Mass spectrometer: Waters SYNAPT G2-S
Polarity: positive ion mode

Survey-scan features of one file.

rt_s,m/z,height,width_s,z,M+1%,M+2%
273,658.834,4.8e3,6,1,11,49
275,201.933,4.9e4,9,1,2,14
275,462.880,3.6e3,5,-,-,-
275,205.998,3.3e3,6,-,-,-
275,625.849,3.0e3,5,-,-,-
276,364.904,3.0e4,9,1,5,27
277,527.873,7.4e3,9,1,9,36
277,690.844,5.6e3,9,1,13,59
280,204.123,9.0e3,9,1,11,-
282,174.124,3.7e4,7,1,8,1
282,126.022,1.3e4,12,1,4,5
282,248.149,3.3e3,7,1,12,-
282,414.006,3.2e3,8,1,12,26
282,229.155,2.9e3,8,1,10,-
283,188.103,4.1e3,5,-,-,-
284,230.125,9.6e3,5,1,12,-
285,348.930,3.2e3,5,-,-,-
287,332.956,3.2e3,5,-,-,-
288,332.331,6.2e3,17,1,27,-
288,185.960,6.0e3,5,-,-,-
289,316.982,4.8e3,9,1,9,11
289,349.966,3.4e3,6,-,-,-
290,174.050,9.6e3,7,1,6,-
290,338.056,7.9e3,6,1,9,-
290,284.972,6.7e3,20,-,-,-
290,530.980,6.6e3,18,1,12,11
290,448.978,5.4e3,19,-,-,-
290,595.974,4.1e3,7,1,13,14
290,694.987,4.1e3,18,-,-,-
290,202.969,3.9e3,7,-,-,-
290,776.990,3.5e3,18,1,18,-
290,502.060,3.0e3,6,1,16,-
290,612.983,2.9e3,19,-,-,-
290,666.066,2.6e3,6,1,21,-
291,584.064,5.0e3,6,1,16,-
293,580.000,7.3e4,7,1,10,5
293,333.992,5.0e4,7,1,5,4
293,169.986,4.4e4,8,-,-,-
293,497.997,3.1e4,7,1,10,5
293,826.009,3.0e4,7,1,19,7
293,662.003,2.6e4,7,1,13,8
293,744.006,2.4e4,7,1,16,8
293,251.989,1.9e4,8,1,5,5
293,644.993,1.4e4,7,1,13,8
293,415.994,1.2e4,8,1,10,5
293,398.985,6.1e3,8,1,8,9
293,562.990,5.5e3,7,1,11,-
293,808.999,5.1e3,7,1,23,14
293,726.996,5.0e3,7,1,18,16
293,480.988,3.9e3,8,-,-,-
294,834.513,4.0e3,7,1,19,-
296,515.007,3.0e5,10,1,9,2
296,268.998,2.6e5,11,1,4,1
296,433.004,2.3e5,10,1,8,1
296,186.996,2.0e5,12,1,3,1
296,843.019,1.8e5,7,1,16,4
296,761.016,1.5e5,7,1,13,3
296,679.013,1.5e5,7,1,12,3
296,104.992,1.5e5,12,1,2,-
296,597.010,1.2e5,9,1,11,2
296,351.001,2.6e4,10,1,6,2
296,802.017,7.2e3,6,1,20,3
296,843.521,4.3e3,6,1,17,-
296,802.519,2.8e3,7,2,51,-
301,192.024,3.6e3,4,-,-,-
301,602.038,3.0e3,5,-,-,-
306,233.051,5.5e3,13,1,9,-
306,321.116,3.8e3,7,1,13,-
307,277.089,9.0e3,7,1,10,-
308,347.035,1.3e4,6,1,17,-
309,325.053,9.7e3,6,1,13,-
309,127.039,9.4e3,5,1,8,-
309,363.008,5.5e3,6,1,18,10
309,149.021,3.3e3,6,-,-,-
311,187.045,4.3e3,8,1,6,-
312,165.063,8.9e3,8,1,8,-
315,360.069,5.3e3,9,1,17,-
315,184.037,3.3e3,10,1,12,-
317,311.160,6.0e3,6,1,17,-
317,270.181,3.2e3,6,1,13,-
319,211.069,6.0e3,6,1,8,-
321,271.140,2.0e4,10,1,12,2
322,245.161,3.9e3,10,1,11,-
325,198.087,4.6e3,7,1,8,-
325,101.071,2.9e3,11,1,4,-
326,143.082,1.3e5,10,1,6,1
329,160.108,4.5e3,15,1,9,-
330,229.155,8.5e3,34,-,-,-
330,241.155,4.3e3,24,1,16,-
331,207.113,8.8e3,16,1,10,-
332,338.087,8.5e4,5,1,15,3
332,162.055,3.1e4,5,1,11,1
332,360.069,4.8e3,6,-,-,-
332,376.042,4.6e3,6,1,19,-
333,240.095,2.9e3,5,1,13,-
350,168.052,4.0e3,13,1,9,-
351,162.113,2.8e5,23,1,6,1
351,103.039,1.5e4,23,1,4,1
351,102.091,3.8e3,23,-,-,-
352,132.077,6.7e4,19,1,4,1
